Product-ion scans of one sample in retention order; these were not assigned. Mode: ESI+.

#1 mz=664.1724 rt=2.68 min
mz,intensity
177.036,177
254.063,130
259.108,147
293.098,218
437.152,999
438.155,184
439.153,157
566.196,855
567.195,246
664.169,174

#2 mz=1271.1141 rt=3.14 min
mz,intensity
92.866,124
157.089,94
158.167,125
203.048,96
334.091,101
350.117,999
351.121,204
373.110,185
400.144,90
1015.822,115

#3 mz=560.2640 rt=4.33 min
mz,intensity
85.079,97
131.051,107
131.089,96
244.125,100
268.131,99
447.541,121
458.247,97
506.260,97
540.231,100
560.261,999

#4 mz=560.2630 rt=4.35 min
mz,intensity
86.098,82
199.127,62
241.131,68
380.102,68
380.656,66
406.720,70
492.296,67
513.599,67
558.241,67
560.259,999

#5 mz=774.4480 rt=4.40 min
mz,intensity
462.265,211
463.269,241
476.550,113
480.277,999
481.278,417
482.277,169
498.283,249
499.283,161
516.294,224
517.295,159

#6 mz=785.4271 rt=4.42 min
mz,intensity
374.203,145
462.262,207
480.277,679
481.277,263
498.289,197
516.295,230
520.275,226
538.281,999
538.399,188
539.284,400

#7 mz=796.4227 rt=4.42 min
mz,intensity
226.129,122
314.678,134
462.270,385
463.272,119
480.277,999
481.282,346
482.279,190
499.290,159
538.279,634
539.279,455

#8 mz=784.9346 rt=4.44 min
mz,intensity
462.270,205
463.266,162
480.277,999
481.278,386
482.273,178
498.286,417
516.295,291
538.280,943
539.287,208
540.275,143

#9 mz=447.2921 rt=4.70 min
mz,intensity
133.066,143
141.071,158
255.168,145
290.045,176
314.946,156
338.163,140
354.940,147
361.017,161
368.126,136
447.292,999

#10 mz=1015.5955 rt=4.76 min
mz,intensity
462.265,595
463.269,383
464.276,175
480.279,999
481.278,180
498.288,512
499.289,233
500.290,201
516.293,699
517.302,208

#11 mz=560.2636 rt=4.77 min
mz,intensity
159.121,135
193.095,139
337.253,190
462.267,206
516.191,253
525.238,139
554.247,155
557.725,145
558.242,387
560.262,999

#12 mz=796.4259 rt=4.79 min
mz,intensity
337.253,220
462.267,999
463.267,220
480.279,228
498.289,224
499.279,242
521.281,183
533.337,205
538.280,851
539.286,340

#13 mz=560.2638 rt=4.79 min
mz,intensity
200.161,146
283.193,146
337.254,166
338.252,170
462.269,366
504.266,170
554.248,220
555.246,160
558.223,200
560.262,999

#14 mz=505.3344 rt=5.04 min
mz,intensity
129.106,120
140.072,209
149.026,129
169.095,129
242.910,142
284.004,113
336.031,147
365.420,113
410.385,106
505.335,999

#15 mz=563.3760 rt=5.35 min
mz,intensity
225.117,119
245.130,98
304.920,98
354.038,97
406.705,95
458.214,106
465.248,160
474.158,109
488.915,103
563.375,999

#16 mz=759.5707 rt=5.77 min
mz,intensity
97.923,100
120.085,120
149.013,89
184.074,999
185.073,105
189.108,92
280.077,107
480.852,94
512.146,89
733.467,94

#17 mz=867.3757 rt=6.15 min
mz,intensity
86.098,93
289.842,102
357.250,87
437.193,86
453.169,999
453.469,112
454.174,506
455.170,154
455.219,87
600.830,90

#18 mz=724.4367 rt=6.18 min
mz,intensity
140.067,144
179.038,130
255.120,127
389.068,119
406.873,113
437.194,999
437.368,123
438.192,335
478.175,134
651.537,119

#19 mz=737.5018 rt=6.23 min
mz,intensity
95.084,164
159.078,111
254.159,149
437.203,202
438.194,166
458.265,112
511.026,130
634.980,109
636.925,122
737.502,999

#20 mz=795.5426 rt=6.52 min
mz,intensity
95.084,119
184.076,125
437.185,154
521.194,84
527.514,84
566.309,91
588.233,97
590.348,135
658.314,88
795.543,999

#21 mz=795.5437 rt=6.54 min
mz,intensity
116.999,90
184.073,118
308.129,78
398.762,81
497.189,79
500.276,115
544.360,110
709.081,88
732.757,78
795.540,999

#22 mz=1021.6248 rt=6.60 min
mz,intensity
104.107,184
502.331,119
520.338,999
520.413,77
521.345,244
526.305,114
542.323,82
544.336,107
568.343,78
590.334,68

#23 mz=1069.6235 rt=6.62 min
mz,intensity
104.106,223
521.344,249
542.321,400
544.339,999
544.383,170
545.344,298
568.341,795
569.348,300
570.345,264
590.328,257

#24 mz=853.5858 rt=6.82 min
mz,intensity
104.106,139
296.099,170
421.350,156
496.347,172
503.210,144
518.324,335
519.323,241
617.012,144
666.473,142
853.581,999

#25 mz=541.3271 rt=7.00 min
mz,intensity
86.102,156
104.106,253
120.969,148
126.050,156
146.983,335
181.020,132
339.293,160
357.915,134
485.263,999
486.264,156

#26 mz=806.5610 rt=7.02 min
mz,intensity
112.979,133
146.985,194
168.867,110
184.073,999
185.082,103
186.077,108
327.238,105
451.127,110
502.324,179
535.346,124

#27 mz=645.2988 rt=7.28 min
mz,intensity
133.084,96
221.076,117
235.177,121
241.005,92
286.989,390
287.994,92
425.121,92
465.235,999
465.314,125
466.237,387

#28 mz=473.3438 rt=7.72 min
mz,intensity
82.978,103
166.104,103
184.068,107
214.039,109
221.162,142
270.098,107
339.208,113
355.213,107
415.191,111
473.345,999

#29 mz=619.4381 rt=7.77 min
mz,intensity
133.082,122
184.071,159
241.035,122
279.116,159
293.208,111
301.991,124
321.146,185
321.196,139
377.769,139
619.438,999

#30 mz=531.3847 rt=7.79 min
mz,intensity
174.099,108
271.223,102
292.266,83
311.249,81
342.306,102
347.296,137
356.229,104
424.948,112
462.761,91
531.386,999

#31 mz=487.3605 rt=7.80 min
mz,intensity
245.188,141
249.186,134
258.944,151
298.069,132
363.291,158
371.249,130
374.250,123
464.148,127
482.091,125
487.358,999

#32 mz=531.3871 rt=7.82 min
mz,intensity
105.070,100
117.092,87
140.071,100
143.015,77
257.105,84
307.156,79
338.203,89
366.149,81
422.162,86
531.385,999

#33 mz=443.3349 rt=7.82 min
mz,intensity
120.986,120
149.059,106
156.999,108
163.153,139
175.016,116
184.064,106
256.010,122
274.954,165
331.199,97
443.332,999

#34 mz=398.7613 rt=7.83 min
mz,intensity
153.037,279
162.960,263
163.015,271
174.992,287
198.962,275
319.195,752
331.210,267
337.203,999
339.218,441
355.212,307

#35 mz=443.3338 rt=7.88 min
mz,intensity
143.999,95
165.089,82
202.981,83
223.076,72
225.090,79
257.213,110
310.314,100
337.202,145
343.200,72
443.332,999

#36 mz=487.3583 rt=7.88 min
mz,intensity
97.103,84
170.997,76
186.181,72
219.112,70
267.169,66
298.264,83
445.311,84
484.035,73
485.738,105
487.362,999

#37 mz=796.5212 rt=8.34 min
mz,intensity
146.981,270
159.121,126
184.075,999
184.112,157
479.327,153
652.527,118
737.470,164
738.460,321
781.552,153
796.520,155

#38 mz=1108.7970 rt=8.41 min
mz,intensity
146.980,59
359.135,46
502.355,44
721.479,59
778.555,46
780.551,999
781.552,492
782.320,48
782.558,162
783.560,59

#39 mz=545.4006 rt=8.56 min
mz,intensity
109.100,130
174.102,97
184.085,143
242.281,210
243.108,158
250.178,104
261.108,93
454.715,136
457.270,130
545.402,999

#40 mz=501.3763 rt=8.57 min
mz,intensity
140.068,112
174.018,112
219.130,116
269.138,104
270.264,114
343.178,114
399.179,102
399.250,141
449.195,91
501.375,999

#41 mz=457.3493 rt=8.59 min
mz,intensity
134.983,97
146.080,111
163.079,115
164.930,122
267.123,104
319.186,104
367.348,108
382.159,113
423.167,115
457.348,999

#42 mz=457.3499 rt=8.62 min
mz,intensity
132.063,89
183.061,135
199.077,105
200.147,124
215.178,96
247.032,135
248.976,90
371.237,89
415.001,163
457.351,999

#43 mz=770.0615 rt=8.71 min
mz,intensity
86.094,62
184.074,999
626.523,66
628.576,70
629.613,62
721.480,94
722.493,67
758.569,622
759.574,441
760.571,132

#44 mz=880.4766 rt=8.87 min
mz,intensity
97.988,169
305.979,999
313.202,127
472.407,130
583.906,204
672.378,151
721.496,209
731.363,130
780.550,182
880.476,454

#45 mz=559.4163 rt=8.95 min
mz,intensity
91.880,97
127.141,97
170.989,95
185.084,117
192.916,87
264.143,100
478.314,168
489.126,100
515.308,157
559.414,999

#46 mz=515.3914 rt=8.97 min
mz,intensity
95.084,88
143.013,102
144.018,57
184.074,86
256.271,83
272.261,61
423.331,61
464.332,88
513.384,55
515.392,999

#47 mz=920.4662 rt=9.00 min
mz,intensity
99.084,257
133.084,257
184.070,377
184.117,332
265.987,261
478.335,460
503.317,448
721.478,348
780.547,999
781.557,377

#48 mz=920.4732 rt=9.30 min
mz,intensity
166.130,261
184.071,225
598.501,269
721.474,371
721.518,407
722.478,340
780.545,999
781.550,707
782.561,359
917.935,261

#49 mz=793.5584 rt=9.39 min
mz,intensity
184.073,809
200.119,118
649.521,266
651.532,999
652.533,369
653.549,260
758.559,141
780.555,336
784.590,127
790.570,128

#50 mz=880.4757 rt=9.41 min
mz,intensity
206.143,88
303.982,134
305.981,999
306.023,127
306.984,201
307.983,144
513.029,85
600.507,88
781.556,100
880.474,361

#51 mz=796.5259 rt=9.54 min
mz,intensity
111.121,176
146.979,309
162.955,206
184.072,999
623.499,329
651.534,304
652.534,272
737.448,235
780.557,392
796.526,200

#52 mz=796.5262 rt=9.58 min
mz,intensity
184.072,999
185.079,245
597.489,153
624.522,135
651.537,171
652.537,220
721.479,143
722.475,142
737.447,189
780.541,185

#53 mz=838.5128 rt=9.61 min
mz,intensity
88.038,194
98.985,184
117.090,163
184.074,999
262.047,250
575.517,191
576.466,187
597.496,229
780.555,352
781.554,236

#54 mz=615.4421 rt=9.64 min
mz,intensity
87.042,133
111.114,141
179.177,106
213.110,124
311.302,108
312.330,119
313.290,141
565.470,126
575.860,126
615.444,999

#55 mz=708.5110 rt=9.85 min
mz,intensity
184.071,378
495.268,461
496.281,229
551.331,540
552.326,238
607.387,999
608.388,315
663.451,666
664.457,292
665.454,315

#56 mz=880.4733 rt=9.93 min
mz,intensity
134.095,117
269.001,122
303.987,165
305.982,979
306.980,192
316.207,124
575.516,115
780.548,120
781.557,159
880.471,999

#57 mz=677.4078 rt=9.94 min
mz,intensity
439.199,156
440.212,200
495.266,682
496.273,210
551.325,967
607.386,999
608.387,162
663.453,441
664.480,319
677.404,330

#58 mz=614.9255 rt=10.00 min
mz,intensity
87.050,589
130.117,649
135.089,580
157.099,760
206.140,640
217.113,632
229.146,615
233.169,675
602.468,529
612.385,999

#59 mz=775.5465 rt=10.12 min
mz,intensity
117.088,419
157.104,506
175.136,709
233.175,520
244.165,297
255.158,294
273.188,402
385.271,999
392.288,287
721.477,577

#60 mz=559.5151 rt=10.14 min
mz,intensity
87.047,163
175.021,124
175.113,124
295.193,196
411.272,142
516.310,139
557.153,142
557.434,999
557.524,163
559.517,674

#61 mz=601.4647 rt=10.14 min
mz,intensity
145.015,132
245.158,149
261.102,127
281.100,132
283.943,157
475.293,193
550.431,163
585.551,132
599.438,130
601.461,999

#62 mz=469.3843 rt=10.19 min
mz,intensity
161.133,73
224.101,67
240.258,93
298.271,82
346.359,69
412.247,78
425.346,81
459.044,96
467.294,100
469.387,999

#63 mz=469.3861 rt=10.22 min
mz,intensity
133.082,89
177.155,93
183.059,84
226.904,89
254.244,91
255.257,89
270.235,180
393.867,87
425.281,103
469.382,999

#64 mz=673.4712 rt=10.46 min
mz,intensity
157.122,999
177.117,880
215.140,533
215.162,799
233.139,481
233.179,533
321.189,474
431.274,525
545.391,488
669.438,570

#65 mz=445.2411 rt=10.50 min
mz,intensity
164.979,155
200.074,135
311.835,119
339.157,190
343.213,126
398.992,119
399.237,153
400.231,199
443.425,128
445.239,999

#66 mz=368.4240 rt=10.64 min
mz,intensity
123.123,99
148.085,93
149.072,96
184.184,113
201.203,96
210.085,94
324.323,230
325.327,136
339.684,98
368.421,999

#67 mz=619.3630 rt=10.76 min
mz,intensity
162.055,156
168.075,153
243.948,161
364.181,141
386.973,135
400.740,163
484.327,156
573.357,206
617.417,223
619.364,999

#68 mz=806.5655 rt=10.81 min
mz,intensity
87.043,325
146.984,208
184.072,999
200.125,178
216.150,232
216.925,184
362.870,184
747.499,385
748.484,346
806.561,518

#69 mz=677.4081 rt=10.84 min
mz,intensity
87.045,108
205.037,104
232.151,110
404.863,120
409.271,118
461.279,118
471.328,104
663.457,162
675.580,108
677.407,999

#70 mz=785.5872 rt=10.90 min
mz,intensity
87.041,93
146.982,99
184.073,999
185.075,106
203.125,123
465.831,72
722.477,117
781.550,122
782.564,132
785.584,94

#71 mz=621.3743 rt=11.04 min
mz,intensity
158.961,136
310.836,129
313.178,210
315.172,131
553.389,344
554.398,164
564.025,166
583.892,148
619.368,999
619.441,295

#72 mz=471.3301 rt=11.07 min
mz,intensity
157.094,115
205.085,145
304.979,115
341.126,113
362.185,118
372.150,131
426.286,108
427.789,140
469.383,118
471.327,999

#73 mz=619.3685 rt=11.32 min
mz,intensity
90.974,184
264.265,215
273.187,154
329.168,170
451.372,145
593.514,166
594.398,208
616.577,208
617.401,145
619.362,999

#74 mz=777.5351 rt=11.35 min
mz,intensity
99.084,780
146.963,749
216.926,749
258.164,614
259.118,749
287.182,645
498.838,728
515.305,635
576.787,770
777.542,999

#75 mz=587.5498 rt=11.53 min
mz,intensity
90.976,133
158.965,120
216.929,174
283.264,107
368.768,106
371.204,106
383.171,102
437.211,96
585.436,104
587.547,999

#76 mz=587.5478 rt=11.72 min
mz,intensity
90.975,143
139.094,178
162.045,150
182.868,148
184.892,196
193.035,155
226.952,143
330.273,153
554.345,171
587.546,999

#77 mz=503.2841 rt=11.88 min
mz,intensity
107.967,164
162.043,146
184.891,233
357.183,146
399.228,149
457.275,292
458.273,169
501.339,327
501.380,265
503.286,999

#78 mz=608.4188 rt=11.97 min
mz,intensity
109.102,134
135.008,109
217.081,102
228.918,107
314.851,99
391.283,97
443.283,116
605.351,113
605.421,166
608.422,999

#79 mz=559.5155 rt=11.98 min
mz,intensity
90.976,160
150.976,152
162.048,166
184.887,166
216.924,150
252.972,140
515.318,152
516.320,148
524.301,125
559.516,999

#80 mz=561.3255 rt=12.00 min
mz,intensity
124.083,118
140.067,118
200.958,122
226.946,232
264.945,125
515.318,155
559.380,750
559.472,170
559.515,999
561.325,835

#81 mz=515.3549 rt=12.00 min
mz,intensity
184.995,159
278.964,162
390.348,200
423.185,165
423.827,181
446.978,175
449.997,186
469.321,351
513.418,232
515.354,999

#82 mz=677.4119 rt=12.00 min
mz,intensity
158.963,135
195.054,121
226.957,178
244.284,121
319.009,121
411.127,156
495.265,127
540.201,127
611.411,154
677.409,999

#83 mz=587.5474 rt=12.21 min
mz,intensity
90.974,131
98.920,150
158.962,314
245.962,152
293.097,133
353.235,150
358.740,139
521.520,129
584.504,125
587.552,999

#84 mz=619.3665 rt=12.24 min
mz,intensity
90.970,148
148.032,162
176.067,143
191.104,183
216.938,190
409.911,145
573.365,181
575.137,157
617.401,155
619.372,999

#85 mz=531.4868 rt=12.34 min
mz,intensity
90.977,161
91.061,102
151.952,107
158.962,184
188.877,104
190.020,107
233.049,111
281.914,92
529.399,105
531.482,999

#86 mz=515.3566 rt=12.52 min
mz,intensity
256.995,139
285.275,141
337.809,128
343.216,128
356.309,139
412.281,137
425.221,156
469.311,212
512.517,227
515.355,999

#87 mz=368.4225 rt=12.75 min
mz,intensity
79.056,54
160.037,49
183.184,75
185.887,43
189.849,44
324.321,175
325.324,76
329.997,46
338.322,43
368.422,999

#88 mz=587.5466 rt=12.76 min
mz,intensity
135.006,239
158.963,170
184.894,93
206.893,98
226.952,198
282.914,100
297.107,102
324.033,95
369.101,93
587.541,999

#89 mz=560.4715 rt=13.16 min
mz,intensity
184.893,843
200.957,727
226.951,999
228.125,688
286.993,622
349.185,869
392.221,947
457.105,701
524.120,921
558.432,661

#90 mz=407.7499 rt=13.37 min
mz,intensity
86.097,593
124.999,579
165.017,454
181.027,516
184.077,378
203.018,430
321.223,535
335.166,999
336.170,507
352.185,445

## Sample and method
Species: Mus musculus
Instrument: maXis
Preparation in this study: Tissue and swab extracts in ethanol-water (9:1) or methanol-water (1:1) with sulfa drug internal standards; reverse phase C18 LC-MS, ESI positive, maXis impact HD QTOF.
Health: healthy
Sex: female
Method: extraction ethanol-water (9:1); C18 positive ESI
Genotype: germ free
Extract: ethanol-water (9:1)
Dataset: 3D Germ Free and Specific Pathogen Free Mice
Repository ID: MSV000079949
